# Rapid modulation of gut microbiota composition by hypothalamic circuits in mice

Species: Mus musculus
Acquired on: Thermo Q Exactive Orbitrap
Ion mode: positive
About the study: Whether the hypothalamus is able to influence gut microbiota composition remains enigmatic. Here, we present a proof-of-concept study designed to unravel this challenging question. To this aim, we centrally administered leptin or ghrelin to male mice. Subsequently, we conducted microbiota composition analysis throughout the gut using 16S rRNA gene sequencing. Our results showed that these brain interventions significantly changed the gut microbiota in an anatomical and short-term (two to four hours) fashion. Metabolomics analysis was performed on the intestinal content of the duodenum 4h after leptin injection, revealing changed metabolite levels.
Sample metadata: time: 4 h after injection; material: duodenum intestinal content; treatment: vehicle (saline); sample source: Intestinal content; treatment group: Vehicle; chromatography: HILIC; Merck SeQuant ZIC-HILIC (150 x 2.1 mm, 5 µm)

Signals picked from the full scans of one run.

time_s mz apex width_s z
1692 83.0628 5.7e5 45 -
1692 67.0418 4.1e5 324 -
1692 110.0201 1.8e5 183 -
1692 186.0873 4.1e4 96 -
1692 205.8624 4.0e4 26 -
1695 130.1590 7.1e5 54 -
1695 60.0811 3.6e5 45 -
1695 184.9330 1.5e5 173 -
1695 225.9594 9.3e4 173 -
1695 196.9097 5.5e4 160 -
1695 220.9774 4.9e4 138 -
1695 114.0997 4.0e4 51 -
1695 216.1957 3.6e4 308 -
1702 83.0798 1.3e5 16 -
1705 83.0405 2.8e5 22 -
1705 114.0343 3.9e4 32 -
1708 83.0806 3.0e5 45 -
1708 186.9299 1.1e5 141 -
1712 85.0761 3.5e4 22 -
1718 116.0706 1.5e6 26 -
1718 108.0682 6.0e5 26 -
1721 88.0393 6.6e5 115 -
1721 74.0601 3.7e5 35 -
1721 60.0811 3.7e5 25 -
1721 114.0704 1.1e5 41 -
1724 104.1070 8.1e5 13 1
1724 786.5996 6.0e4 151 -
1724 198.9067 4.6e4 160 -
1724 214.1185 3.6e4 128 -
1727 61.0399 5.6e5 73 -
1727 67.0418 3.9e5 19 -
1727 84.0443 1.3e5 67 -
1727 780.5485 4.0e4 118 -
1731 105.0423 1.4e6 41 -
1731 116.0706 1.4e6 13 -
1731 60.0447 7.8e5 38 1
1731 76.0394 5.2e5 70 -
1731 79.9898 4.3e5 41 -
1731 103.0947 7.2e4 77 -
1731 81.0487 4.5e4 54 -
1731 310.3101 4.2e4 421 -
1734 130.0499 2.7e5 109 -
1737 107.9668 7.6e5 13 -
1737 67.0418 3.5e5 13 1
1740 105.0424 1.5e6 22 -
1740 84.0574 1.0e6 112 -
1740 137.0458 8.5e5 38 -
1740 60.0810 3.7e5 19 -
1740 158.1539 3.6e4 192 -
1743 108.0682 6.0e5 32 -
1743 83.0807 4.0e5 16 1
1743 74.0601 3.6e5 48 -
1747 82.0481 8.5e5 48 1
1747 72.0809 6.4e5 93 -
1747 758.5689 1.2e5 96 1
1747 227.9564 7.8e4 35 -
1747 782.5667 5.4e4 35 -
1747 355.2836 5.4e4 115 -
1747 787.6025 3.7e4 61 -
1750 83.0811 2.9e5 29 -
1750 83.0409 2.7e5 16 -
1750 114.0730 3.8e4 29 -
1756 81.0481 1.0e5 19 -
1756 113.0345 6.3e4 80 -
1759 84.0442 1.3e5 19 -
1759 82.0527 8.3e4 42 -
1759 280.2632 5.5e4 109 -
1762 60.0447 7.9e5 45 1
1762 83.0400 2.9e5 22 -
1766 369.3512 8.4e4 83 -
1766 256.2632 6.7e4 32 -
1766 154.0611 3.9e4 103 -
1766 331.2836 3.6e4 137 -
1769 116.0706 1.6e6 70 -
1769 137.0458 7.7e5 29 -
1769 108.0682 6.4e5 22 -
1769 115.0698 6.0e5 19 -
1769 123.0996 4.0e4 38 -
1769 353.2682 3.5e4 86 -
1772 84.0604 4.0e4 29 -
1775 79.9898 4.2e5 38 -
1775 60.0811 3.6e5 58 -
1775 114.0702 8.9e4 45 -
1775 90.0941 3.9e4 32 -
1779 105.0424 1.2e6 26 -
1779 62.0603 3.3e5 13 -
1782 83.0412 1.6e5 26 -
1785 79.9898 3.8e5 19 -
1785 108.0575 1.2e5 128 -
1785 82.0527 7.3e4 29 -
1788 96.0637 4.3e5 19 -
1795 82.0481 7.4e5 16 -
1795 74.0601 2.9e5 19 -
1798 76.0394 4.3e5 16 -
1798 114.0706 8.7e4 22 -
1801 104.1070 9.4e5 13 -
1801 137.0458 7.5e5 19 -
1804 94.0525 4.7e5 35 -
1804 96.0637 4.1e5 13 -
1804 79.9898 4.1e5 13 -
1804 74.0601 2.9e5 13 -
1804 110.0599 5.3e4 45 -
1814 81.0422 1.1e5 48 -
1817 96.0637 4.0e5 23 -
1817 79.9898 3.8e5 16 -
1827 104.1070 1.4e6 16 1
1833 60.0811 3.4e5 29 -
1837 88.0757 5.1e5 55 -
1837 83.0810 1.8e5 13 -
1840 130.1590 8.3e5 97 -
1840 137.0458 7.4e5 42 -
1840 108.0682 6.2e5 90 -
1840 74.0601 2.8e5 45 -
1840 114.0697 8.2e4 94 -
1840 114.0719 4.5e4 29 -
1843 62.0603 2.9e5 87 -
1843 82.0527 8.2e4 52 -
1846 79.9898 4.4e5 26 -
1846 96.0637 4.4e5 16 -
1846 181.9988 3.6e4 135 -
1859 130.1590 8.4e5 13 -
1859 137.0458 6.5e5 26 -
1862 88.0757 4.9e5 26 -
1869 79.0292 4.4e5 19 -
1872 83.0811 1.5e5 32 -
1872 81.0482 4.9e4 45 -
1872 81.0257 4.6e4 39 -
1875 88.0757 5.3e5 26 -
1875 76.0394 4.6e5 65 -
1875 81.0648 4.4e4 29 -
1878 130.1590 9.6e5 19 -
1878 137.0458 6.5e5 26 -
1878 108.0682 5.8e5 29 -
1878 79.9898 5.0e5 52 -
1878 96.0637 3.9e5 35 -
1882 81.0423 1.1e5 74 -
1882 84.0443 1.0e5 23 -
1891 154.0610 3.8e4 32 -
1895 151.0614 1.8e6 16 -
1895 84.0443 1.1e5 29 -
1898 130.1590 9.3e5 19 -
1898 96.0637 4.0e5 19 -
1898 110.0599 4.8e4 77 -
1904 90.0942 3.9e4 32 -
1907 74.0965 8.5e5 135 -
1907 83.0400 1.8e5 13 -
1911 137.0458 6.2e5 16 -
1917 81.0493 3.5e4 74 -
1920 137.0457 7.0e5 16 -
1920 88.0757 6.0e5 32 -
1920 172.1524 3.7e4 84 -
1924 74.0965 1.0e6 39 -
1927 83.0811 1.6e5 48 -
1930 108.0682 6.3e5 52 -
1930 114.0624 8.2e4 103 -
1933 116.0706 1.8e6 165 -
1933 76.0394 4.7e5 55 -
1933 60.0811 3.8e5 42 -
1936 72.0809 7.8e5 84 -
1940 83.0580 3.1e5 39 -
1943 81.0647 5.1e4 52 -
1962 84.0807 1.4e6 29 -
1962 74.0965 8.5e5 19 -
1962 82.0481 7.1e5 16 -
1962 90.0943 3.5e4 19 -
1966 108.0682 6.2e5 29 -
